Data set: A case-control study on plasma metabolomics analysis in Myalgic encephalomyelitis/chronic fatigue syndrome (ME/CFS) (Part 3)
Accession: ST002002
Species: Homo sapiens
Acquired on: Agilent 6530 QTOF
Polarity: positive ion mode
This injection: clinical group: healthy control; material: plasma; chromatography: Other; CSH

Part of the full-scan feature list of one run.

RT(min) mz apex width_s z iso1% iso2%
5.47 1506.141 4.6e3 4 - - -
5.47 1547.087 4.1e3 3 1 58 -
5.47 228.104 3.6e3 7 - - -
5.47 562.516 3.2e3 4 - - -
5.47 606.980 2.7e3 4 - - -
5.47 804.605 2.4e3 5 - - -
5.48 852.667 1.0e4 4 1 52 -
5.48 1507.114 5.9e3 5 1 85 58
5.48 1468.132 5.5e3 4 1 85 52
5.48 413.266 4.5e3 15 - - -
5.48 576.535 3.7e3 3 - - -
5.48 464.374 3.5e3 7 - - -
5.48 1488.137 3.2e3 6 - - -
5.48 151.100 2.7e3 2 - - -
5.49 350.254 5.2e3 12 - - -
5.49 272.262 4.3e3 8 - - -
5.49 230.137 3.3e3 5 - - -
5.49 524.883 2.7e3 8 - - -
5.50 666.601 7.3e3 10 1 55 -
5.50 1491.165 4.0e3 5 - - -
5.50 200.073 3.7e3 7 - - -
5.50 138.123 3.3e3 5 - - -
5.50 862.639 3.2e3 8 - - -
5.50 153.135 3.1e3 4 - - -
5.50 885.448 3.1e3 3 - - -
5.50 138.126 4.5e3 30 - - -
5.50 1074.847 3.7e3 4 1 89 -
5.50 136.067 2.4e3 5 - - -
5.51 1554.169 1.1e4 6 1 100 62
5.51 435.322 3.0e3 7 - - -
5.51 777.560 2.5e3 5 - - -
5.52 1528.160 1.2e4 4 1 84 -
5.52 1645.025 1.1e4 3 1 87 86
5.52 1517.182 1.0e4 5 1 125 -
5.52 1559.165 7.6e3 6 1 61 -
5.52 1510.117 5.1e3 7 - - -
5.52 864.267 4.5e3 5 1 87 -
5.52 1516.152 4.3e3 12 - - -
5.52 566.938 2.9e3 7 - - -
5.52 898.480 2.5e3 5 - - -
